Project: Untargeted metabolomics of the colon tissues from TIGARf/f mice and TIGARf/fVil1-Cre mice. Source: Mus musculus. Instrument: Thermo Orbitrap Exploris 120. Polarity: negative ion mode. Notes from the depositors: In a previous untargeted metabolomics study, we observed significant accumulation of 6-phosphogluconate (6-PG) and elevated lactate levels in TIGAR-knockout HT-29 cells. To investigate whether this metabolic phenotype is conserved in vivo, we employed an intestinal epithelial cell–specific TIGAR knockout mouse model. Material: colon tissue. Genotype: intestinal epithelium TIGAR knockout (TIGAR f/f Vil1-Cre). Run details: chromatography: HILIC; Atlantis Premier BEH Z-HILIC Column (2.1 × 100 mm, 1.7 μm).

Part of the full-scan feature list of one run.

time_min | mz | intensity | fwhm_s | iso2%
0.38 | 155.0270 | 6.4e6 | 2 | -
0.38 | 269.2487 | 5.7e6 | 4 | -
0.38 | 385.2354 | 5.3e6 | 5 | -
0.38 | 279.2330 | 5.2e8 | 4 | 3
0.38 | 202.0788 | 2.9e7 | 4 | -
0.38 | 265.1479 | 2.0e7 | 2 | -
0.38 | 203.0866 | 1.6e7 | 3 | -
0.38 | 311.1687 | 1.5e7 | 2 | -
0.38 | 297.1133 | 4.4e6 | 2 | -
0.39 | 255.2329 | 4.8e8 | 4 | 1
0.39 | 301.2173 | 1.4e7 | 4 | -
0.39 | 253.2173 | 1.7e8 | 3 | 3
0.39 | 277.2173 | 4.1e7 | 3 | 7
0.39 | 267.2329 | 1.1e7 | 4 | -
0.39 | 297.1530 | 7.1e6 | 2 | -
0.39 | 361.2354 | 4.2e6 | 5 | -
0.40 | 307.1915 | 3.9e7 | 2 | -
0.40 | 241.2173 | 1.4e7 | 3 | -
0.40 | 165.0409 | 5.9e6 | 1 | -
0.40 | 309.2070 | 4.7e6 | 2 | -
0.40 | 289.1810 | 1.4e7 | 2 | -
0.41 | 227.2017 | 4.8e7 | 3 | -
0.41 | 319.2279 | 2.2e7 | 3 | -
0.41 | 171.1390 | 1.3e7 | 1 | -
0.41 | 299.2592 | 6.6e6 | 4 | -
0.41 | 321.2435 | 5.4e6 | 4 | -
0.41 | 251.2016 | 3.9e6 | 3 | -
0.41 | 213.1860 | 5.2e6 | 2 | -
0.41 | 337.2359 | 4.7e6 | 4 | -
0.41 | 305.1759 | 4.6e6 | 2 | -
0.42 | 199.1703 | 1.5e7 | 1 | -
0.42 | 225.1860 | 8.4e6 | 2 | -
0.42 | 223.1704 | 7.0e6 | 2 | -
0.43 | 295.2279 | 2.4e7 | 3 | -
0.43 | 297.2435 | 1.5e7 | 4 | -
0.43 | 269.2122 | 1.5e7 | 3 | -
0.43 | 377.0695 | 1.1e7 | 2 | -
0.43 | 185.1546 | 5.3e6 | 1 | -
0.43 | 121.0295 | 4.9e6 | 1 | -
0.43 | 293.2123 | 4.4e6 | 3 | -
0.44 | 271.2279 | 1.7e7 | 3 | -
0.44 | 453.3007 | 4.6e6 | 4 | -
0.44 | 249.1531 | 4.0e6 | 2 | -
0.45 | 279.1966 | 2.2e7 | 3 | -
0.45 | 375.2899 | 4.7e6 | 3 | -
0.46 | 171.1391 | 1.3e7 | 2 | -
0.46 | 241.0731 | 1.1e7 | 2 | -
0.47 | 455.3164 | 1.3e7 | 4 | -
0.47 | 118.9926 | 1.2e7 | 1 | -
0.47 | 162.9824 | 5.0e6 | 1 | -
0.47 | 313.2385 | 4.5e6 | 4 | -
0.47 | 321.0438 | 1.3e7 | 2 | 5
0.47 | 157.1234 | 7.1e6 | 1 | -
0.47 | 293.1759 | 1.1e7 | 2 | -
0.48 | 236.1054 | 4.9e6 | 2 | -
0.48 | 241.1809 | 4.1e6 | 3 | -
0.48 | 311.2228 | 4.1e6 | 4 | -
0.48 | 333.2072 | 2.0e7 | 3 | -
0.48 | 457.3320 | 7.0e6 | 3 | 4
0.48 | 414.2129 | 6.9e6 | 2 | -
0.48 | 239.1653 | 5.0e6 | 2 | -
0.49 | 157.1234 | 4.4e7 | 2 | -
0.49 | 265.1445 | 5.5e6 | 2 | -
0.49 | 153.0194 | 4.7e6 | 1 | -
0.50 | 565.3622 | 5.2e6 | 2 | -
0.50 | 285.2072 | 4.5e6 | 2 | -
0.50 | 269.1395 | 4.2e6 | 2 | -
0.50 | 334.2105 | 4.1e6 | 3 | -
0.50 | 582.3777 | 5.6e7 | 2 | 6
0.50 | 580.3621 | 2.8e7 | 3 | -
0.50 | 528.2731 | 1.8e7 | 2 | 5
0.50 | 143.1078 | 7.8e6 | 1 | -
0.50 | 509.2884 | 7.5e6 | 2 | -
0.50 | 389.2692 | 7.4e6 | 2 | -
0.50 | 213.1496 | 6.9e6 | 1 | -
0.50 | 552.2731 | 6.0e6 | 3 | -
0.50 | 555.2728 | 5.6e6 | 2 | -
0.50 | 602.3463 | 4.9e6 | 2 | -
0.50 | 507.2728 | 4.7e6 | 2 | -
0.50 | 508.3407 | 4.4e6 | 2 | -
0.50 | 531.2726 | 4.4e6 | 2 | -
0.50 | 568.3621 | 4.0e6 | 2 | -
0.51 | 554.3463 | 2.5e8 | 3 | 5
0.51 | 578.3463 | 1.9e7 | 3 | -
0.51 | 483.2725 | 1.7e7 | 2 | 4
0.51 | 537.3309 | 1.5e7 | 2 | 5
0.51 | 329.2334 | 8.9e6 | 2 | -
0.51 | 480.3093 | 3.9e7 | 2 | 4
0.51 | 436.2830 | 2.8e7 | 2 | 3
0.51 | 351.2171 | 2.7e7 | 3 | -
0.51 | 462.2986 | 1.9e7 | 2 | 3
0.51 | 886.6176 | 1.2e7 | 1 | 19
0.51 | 209.1547 | 1.0e7 | 1 | -
0.51 | 315.1966 | 1.0e7 | 2 | -
0.51 | 524.2784 | 9.8e6 | 2 | 5
0.51 | 552.3306 | 7.8e6 | 2 | -
0.51 | 253.1446 | 5.9e6 | 1 | -
0.51 | 540.3304 | 5.1e6 | 3 | -
0.51 | 327.2178 | 4.3e6 | 2 | -
0.51 | 206.0856 | 4.2e6 | 1 | -
0.51 | 471.3113 | 4.1e6 | 3 | -
0.51 | 233.1183 | 3.9e6 | 1 | -
0.51 | 360.1957 | 3.9e6 | 1 | -
0.52 | 391.2848 | 1.2e8 | 2 | 4
0.52 | 452.2779 | 3.8e7 | 2 | 3
0.52 | 478.2937 | 3.6e7 | 2 | -
0.52 | 500.2780 | 2.0e7 | 2 | 3
0.52 | 476.2779 | 8.8e6 | 2 | -
0.52 | 331.2491 | 8.3e6 | 2 | -
0.52 | 353.2327 | 7.4e6 | 2 | -
0.52 | 173.0078 | 7.1e6 | 1 | -
0.52 | 450.2623 | 6.0e6 | 2 | -
0.52 | 369.2277 | 5.2e6 | 1 | -
0.52 | 329.1905 | 5.2e6 | 1 | -
0.52 | 464.3144 | 4.8e6 | 2 | -
0.52 | 285.1261 | 4.8e6 | 1 | -
0.52 | 526.3149 | 4.3e6 | 2 | 66
0.52 | 134.0472 | 4.3e6 | 1 | -
0.52 | 242.1762 | 1.2e7 | 1 | -
0.52 | 524.2990 | 8.1e6 | 2 | 21
0.53 | 188.0387 | 1.4e7 | 2 | 6
0.53 | 172.9914 | 1.2e7 | 2 | 5
0.56 | 112.9856 | 6.7e6 | 2 | -
0.58 | 188.9863 | 3.3e7 | 2 | 4
0.78 | 111.0200 | 4.9e7 | 2 | -
0.80 | 111.0200 | 5.2e7 | 4 | 1
0.92 | 407.2799 | 4.4e6 | 30 | -
1.03 | 183.0663 | 1.8e7 | 5 | 1
1.08 | 134.0473 | 5.3e6 | 1 | -
1.11 | 131.0714 | 4.0e6 | 5 | 1
1.13 | 134.0472 | 2.3e7 | 3 | -
1.14 | 134.0473 | 2.2e7 | 2 | -
1.20 | 134.0473 | 1.2e7 | 2 | -
1.27 | 147.0299 | 6.0e6 | 5 | 1
1.30 | 110.0248 | 4.6e6 | 2 | -
1.31 | 135.0312 | 1.0e7 | 1 | -
1.31 | 126.9050 | 6.7e6 | 1 | -
1.32 | 200.0565 | 1.3e7 | 8 | -
1.32 | 110.0248 | 4.8e6 | 2 | -
1.32 | 111.0200 | 4.5e6 | 4 | -
1.33 | 135.0313 | 5.2e7 | 2 | -
1.34 | 126.9051 | 4.2e6 | 2 | -
1.35 | 243.0622 | 8.6e7 | 8 | 1
1.35 | 194.0129 | 1.0e7 | 9 | 5
1.36 | 306.0580 | 9.4e6 | 8 | -
1.36 | 135.0313 | 6.1e7 | 3 | -
1.36 | 111.0200 | 4.2e6 | 2 | -
1.39 | 401.0823 | 4.1e6 | 7 | -
1.39 | 110.0248 | 3.9e6 | 2 | -
1.40 | 135.0313 | 7.8e7 | 2 | -
1.40 | 279.0390 | 8.2e6 | 9 | 32
1.40 | 487.1316 | 4.0e6 | 8 | -
1.40 | 111.0200 | 3.8e6 | 2 | -
1.41 | 135.0313 | 7.5e7 | 2 | -
1.43 | 110.9758 | 3.9e6 | 3 | 6
1.44 | 293.0518 | 6.2e6 | 5 | -
1.45 | 135.0314 | 3.8e7 | 1 | -
1.51 | 117.0558 | 4.2e6 | 3 | 1
1.56 | 676.3846 | 3.9e6 | 5 | 6
1.56 | 209.9490 | 1.0e8 | 4 | 14
1.56 | 210.9497 | 1.3e7 | 4 | 2
1.56 | 198.9043 | 4.4e6 | 3 | -
1.57 | 243.8993 | 1.2e7 | 4 | -
1.57 | 245.8947 | 4.7e6 | 4 | -
1.57 | 244.8971 | 4.1e6 | 3 | 6
1.64 | 72.9931 | 6.5e6 | 1 | -
1.66 | 72.9931 | 5.8e6 | 3 | -
1.68 | 673.4101 | 3.1e7 | 30 | -
1.74 | 151.0262 | 4.9e7 | 10 | 1
1.74 | 136.0073 | 6.2e6 | 1 | -
1.78 | 163.0183 | 4.8e7 | 7 | -
1.80 | 136.0074 | 4.0e7 | 4 | 5
1.82 | 136.0074 | 3.9e7 | 3 | -
1.87 | 87.0087 | 4.3e6 | 1 | -
1.88 | 87.0088 | 6.1e6 | 1 | -
1.91 | 87.0088 | 8.8e6 | 2 | 1
1.92 | 87.0088 | 8.8e6 | 2 | -
1.95 | 267.0735 | 1.0e8 | 7 | 1
1.96 | 535.1541 | 4.0e6 | 7 | 5
1.96 | 87.0088 | 7.4e6 | 3 | -
2.12 | 103.0401 | 4.0e6 | 2 | 1
2.14 | 164.0717 | 1.8e7 | 7 | 1
2.16 | 130.0874 | 8.0e6 | 1 | -
2.23 | 130.0873 | 5.2e7 | 2 | -
2.24 | 89.0244 | 5.1e6 | 6 | -
2.24 | 243.0622 | 4.2e6 | 4 | -
2.25 | 335.1156 | 2.7e7 | 2 | 2
2.25 | 334.1192 | 6.4e6 | 2 | 55
2.25 | 164.0717 | 5.0e6 | 4 | -
2.25 | 130.0873 | 1.5e8 | 2 | -
2.26 | 131.0907 | 1.0e7 | 1 | -
2.26 | 294.1559 | 7.7e6 | 4 | 2
2.26 | 89.0244 | 6.7e6 | 2 | -
2.27 | 364.2811 | 1.3e7 | 3 | 2
2.27 | 283.1639 | 1.2e7 | 3 | -
2.27 | 163.0612 | 5.6e6 | 4 | -
2.27 | 130.0874 | 1.5e8 | 2 | -
2.28 | 212.0904 | 5.2e6 | 4 | -
2.30 | 89.0244 | 6.9e6 | 2 | -
2.31 | 89.0244 | 6.6e6 | 3 | -
2.32 | 132.0125 | 1.4e7 | 1 | 5
2.36 | 166.0179 | 2.0e7 | 3 | 5
2.38 | 130.0874 | 1.7e7 | 3 | -
2.42 | 130.0874 | 2.5e7 | 4 | -
2.45 | 254.9816 | 1.1e7 | 4 | 5
2.45 | 178.0179 | 9.3e6 | 4 | 5
2.46 | 130.0874 | 3.0e7 | 1 | -
2.47 | 203.0826 | 8.3e6 | 6 | 1
2.47 | 129.0194 | 7.6e6 | 1 | -
2.52 | 129.0194 | 2.3e7 | 4 | -
2.54 | 191.0197 | 8.6e6 | 5 | 1
2.55 | 129.0194 | 2.3e7 | 4 | 1
2.59 | 153.0056 | 5.5e6 | 2 | -
2.61 | 152.0023 | 1.7e8 | 3 | 5
2.61 | 106.9809 | 6.0e6 | 4 | 5
2.63 | 282.0844 | 6.3e6 | 5 | -
2.65 | 89.0244 | 5.0e6 | 6 | -
2.66 | 128.0354 | 4.3e6 | 4 | -
2.67 | 89.0244 | 1.2e7 | 1 | -
2.67 | 148.0438 | 5.2e6 | 5 | -
2.68 | 89.0244 | 4.3e7 | 1 | -
2.69 | 249.0787 | 4.7e6 | 2 | 2
2.71 | 89.0244 | 3.2e8 | 2 | -
2.71 | 221.0123 | 4.6e6 | 2 | -
2.72 | 89.0244 | 4.7e8 | 1 | -
2.74 | 187.0419 | 2.2e8 | 6 | 1
2.74 | 186.0456 | 5.7e7 | 6 | 25
2.74 | 201.0381 | 1.1e7 | 7 | -
2.74 | 71.0139 | 4.4e6 | 5 | -
2.74 | 89.0244 | 6.4e8 | 2 | 1
2.74 | 90.0277 | 2.2e7 | 5 | -
2.74 | 221.0123 | 6.7e6 | 2 | -
2.74 | 87.0088 | 4.2e6 | 5 | -
2.75 | 202.0788 | 5.4e6 | 5 | -
2.76 | 218.1034 | 2.4e7 | 4 | 2
2.77 | 89.0244 | 5.6e8 | 2 | -
2.77 | 88.0404 | 6.5e6 | 4 | -
2.78 | 89.0244 | 4.2e8 | 1 | -
2.79 | 89.0244 | 4.2e8 | 3 | -
2.83 | 89.0244 | 1.1e8 | 1 | -
2.84 | 89.0244 | 1.1e8 | 2 | -
2.85 | 103.0401 | 4.5e6 | 1 | -
2.87 | 89.0244 | 7.5e7 | 2 | -
2.87 | 103.0401 | 5.8e6 | 2 | 1
2.87 | 73.0295 | 4.3e6 | 2 | -
2.89 | 309.1126 | 5.6e6 | 2 | 5
2.92 | 89.0244 | 6.1e7 | 4 | -
2.96 | 89.0244 | 4.0e7 | 3 | -
2.96 | 116.0717 | 1.3e7 | 1 | -
2.98 | 116.0717 | 2.1e7 | 2 | -
2.99 | 89.0244 | 3.6e7 | 2 | -
3.02 | 116.0717 | 3.6e7 | 1 | -
3.03 | 139.9846 | 5.3e6 | 4 | 9
3.05 | 89.0244 | 2.5e7 | 1 | -
3.06 | 116.0717 | 1.9e7 | 2 | -
3.06 | 206.0459 | 5.9e6 | 3 | 1
3.08 | 189.0404 | 4.0e7 | 2 | 1
3.08 | 129.0194 | 9.8e6 | 2 | 1
3.08 | 87.0451 | 3.9e6 | 1 | -
3.12 | 114.0561 | 2.0e7 | 1 | -
3.12 | 89.0244 | 2.1e7 | 3 | -
3.15 | 89.0244 | 2.1e7 | 2 | -
3.18 | 114.0561 | 2.5e7 | 4 | -
3.18 | 89.0244 | 2.2e7 | 3 | -
3.19 | 114.0561 | 2.6e7 | 2 | -
3.20 | 89.0244 | 2.2e7 | 2 | -
3.20 | 189.0405 | 6.6e6 | 2 | -
3.21 | 114.0561 | 1.9e7 | 2 | -
3.23 | 201.0255 | 3.8e6 | 11 | -
3.23 | 189.0404 | 1.3e7 | 3 | 1
3.24 | 89.0244 | 2.1e7 | 1 | -
3.25 | 89.0244 | 2.1e7 | 1 | -
3.26 | 180.0666 | 1.4e7 | 2 | -
3.29 | 89.0244 | 2.1e7 | 3 | -
3.30 | 217.0484 | 1.2e8 | 1 | -
3.30 | 134.8947 | 1.1e7 | 2 | -
3.31 | 136.8917 | 4.3e6 | 2 | -
3.31 | 134.8947 | 1.4e7 | 4 | -
3.32 | 92.9280 | 5.3e6 | 2 | -
3.32 | 80.9652 | 4.6e6 | 1 | -
3.33 | 163.8403 | 7.0e6 | 2 | -
3.33 | 182.0753 | 4.1e6 | 1 | -
3.33 | 94.9251 | 3.8e6 | 4 | -
3.34 | 136.8919 | 4.6e6 | 1 | -
3.35 | 371.1361 | 2.0e7 | 8 | -
3.35 | 370.1397 | 5.2e6 | 8 | 53
3.36 | 165.8373 | 8.1e6 | 3 | -
3.36 | 80.9652 | 6.7e6 | 3 | -
3.37 | 129.0194 | 4.4e6 | 2 | -
3.37 | 181.0718 | 1.0e8 | 6 | 1
3.37 | 92.9280 | 4.3e6 | 1 | -
3.38 | 217.0484 | 3.1e8 | 5 | 33
3.38 | 80.9652 | 8.5e6 | 5 | -
3.39 | 215.0328 | 1.3e7 | 1 | -
3.40 | 285.0455 | 9.6e6 | 6 | 5
3.40 | 207.0681 | 7.2e6 | 4 | -
3.40 | 92.9280 | 5.1e6 | 2 | -
3.40 | 129.0194 | 4.7e6 | 2 | -
3.40 | 254.0340 | 7.2e6 | 3 | 4
3.40 | 188.0735 | 6.8e6 | 2 | -
3.40 | 352.1415 | 5.4e6 | 3 | -
3.40 | 279.0893 | 4.8e6 | 2 | -
3.40 | 160.8420 | 4.3e6 | 5 | -
3.40 | 197.8079 | 4.1e6 | 6 | -
3.40 | 162.8391 | 3.8e6 | 7 | -
3.40 | 162.0772 | 5.9e8 | 3 | 1
3.40 | 163.0805 | 3.8e7 | 2 | 1
3.40 | 100.0768 | 2.5e7 | 2 | -
3.40 | 215.0328 | 2.1e7 | 3 | -
3.40 | 144.0666 | 1.8e7 | 2 | -
3.40 | 114.0561 | 7.4e6 | 3 | -
3.40 | 98.0611 | 5.0e6 | 3 | -
3.40 | 130.8892 | 4.4e6 | 5 | -
3.40 | 119.0350 | 4.4e6 | 4 | -
3.41 | 89.0244 | 4.2e7 | 4 | -
3.41 | 188.0736 | 8.4e6 | 4 | -
3.41 | 217.0299 | 7.2e6 | 4 | -
3.41 | 202.0788 | 6.8e6 | 5 | -
3.41 | 302.0552 | 4.3e6 | 3 | -
3.42 | 266.0509 | 1.1e7 | 4 | -
3.42 | 167.8344 | 4.9e6 | 6 | -
3.42 | 146.0459 | 4.4e6 | 1 | -
3.43 | 128.0354 | 7.2e7 | 4 | 1
3.43 | 89.0244 | 4.1e7 | 1 | -
3.43 | 275.0539 | 1.9e7 | 10 | 33
3.43 | 165.8373 | 1.5e7 | 6 | -
3.43 | 361.0901 | 5.2e6 | 9 | -
3.43 | 94.9251 | 5.0e6 | 3 | -
3.43 | 128.8922 | 4.7e6 | 2 | -
3.43 | 217.0830 | 1.8e7 | 4 | -
3.43 | 163.8403 | 1.4e7 | 7 | -
3.43 | 149.0456 | 5.0e6 | 2 | -
3.44 | 89.0244 | 3.9e7 | 2 | -
3.44 | 146.0459 | 1.3e7 | 2 | -
3.45 | 116.0354 | 5.3e6 | 2 | -
3.45 | 129.0194 | 4.5e6 | 6 | -
3.47 | 130.8893 | 8.9e6 | 5 | -
3.49 | 89.0244 | 3.9e7 | 4 | -
3.49 | 128.8922 | 7.9e6 | 5 | -
3.50 | 89.0244 | 3.5e7 | 2 | -
3.50 | 128.0354 | 2.6e7 | 4 | -
3.50 | 80.9652 | 5.8e6 | 4 | -
3.50 | 165.8373 | 5.8e6 | 2 | -
3.52 | 162.0772 | 3.3e7 | 2 | -
3.52 | 130.8893 | 1.1e7 | 2 | -
3.52 | 128.8922 | 9.5e6 | 2 | -
3.53 | 92.9280 | 7.6e6 | 9 | -
3.53 | 94.9251 | 5.4e6 | 4 | -
3.53 | 149.0455 | 4.3e6 | 3 | -
3.53 | 162.8424 | 3.8e6 | 8 | -
3.53 | 165.8373 | 9.0e6 | 2 | -
3.54 | 134.8947 | 1.3e7 | 7 | -
3.54 | 146.0459 | 1.0e7 | 3 | -
3.54 | 239.0772 | 9.3e6 | 10 | 2
3.54 | 163.8403 | 9.0e6 | 3 | -
3.54 | 155.9111 | 7.3e6 | 2 | 84
3.54 | 136.8917 | 4.5e6 | 12 | -
3.54 | 116.0353 | 4.4e6 | 3 | -
3.54 | 94.9251 | 4.2e6 | 1 | -
3.54 | 182.9300 | 4.0e6 | 1 | 44
3.54 | 89.0244 | 4.1e7 | 3 | -
3.54 | 226.9964 | 5.0e6 | 3 | 34
3.56 | 134.8948 | 8.4e6 | 1 | -
3.56 | 89.0244 | 3.7e7 | 2 | -
3.57 | 89.0244 | 3.7e7 | 2 | -
3.59 | 89.0244 | 3.0e7 | 1 | -
3.62 | 128.0354 | 7.4e6 | 2 | -
3.63 | 89.0244 | 2.7e7 | 2 | -
3.63 | 111.0200 | 6.7e6 | 1 | -
3.64 | 89.0244 | 2.6e7 | 2 | -
3.64 | 111.0200 | 6.4e6 | 2 | -
3.65 | 128.0354 | 6.7e6 | 2 | -
3.67 | 111.0200 | 5.2e6 | 1 | -
3.68 | 89.0244 | 2.8e7 | 5 | -
3.68 | 141.0170 | 5.9e6 | 8 | -
3.70 | 141.0170 | 7.5e6 | 3 | 1
3.73 | 157.9942 | 5.9e6 | 2 | -
3.74 | 156.9908 | 1.5e8 | 2 | -
3.74 | 158.9889 | 1.1e7 | 2 | -
3.76 | 157.9942 | 7.2e6 | 2 | -
3.77 | 450.9215 | 6.7e7 | 4 | 28
3.77 | 646.8757 | 4.1e7 | 4 | 45
3.77 | 548.8988 | 3.7e7 | 4 | 36
3.77 | 744.8529 | 2.5e7 | 4 | 51
3.77 | 842.8296 | 1.4e7 | 4 | 59
3.77 | 202.0788 | 4.3e6 | 4 | -
3.77 | 156.9908 | 1.8e8 | 3 | 8
3.77 | 352.9442 | 9.5e7 | 5 | 22
3.77 | 254.9679 | 3.8e7 | 5 | 14
3.77 | 940.8063 | 6.5e6 | 4 | 70
3.78 | 157.9942 | 7.3e6 | 3 | -
3.86 | 141.0170 | 8.4e6 | 5 | -
3.88 | 89.0244 | 6.4e6 | 5 | -
3.93 | 179.0561 | 2.4e7 | 7 | 1
3.93 | 130.0510 | 5.9e6 | 2 | -
3.94 | 89.0244 | 7.4e6 | 4 | -
3.95 | 124.0074 | 9.0e6 | 1 | -
3.96 | 130.0510 | 1.1e7 | 2 | -
3.96 | 173.0932 | 6.1e6 | 3 | -
3.98 | 286.9779 | 9.1e6 | 7 | 9
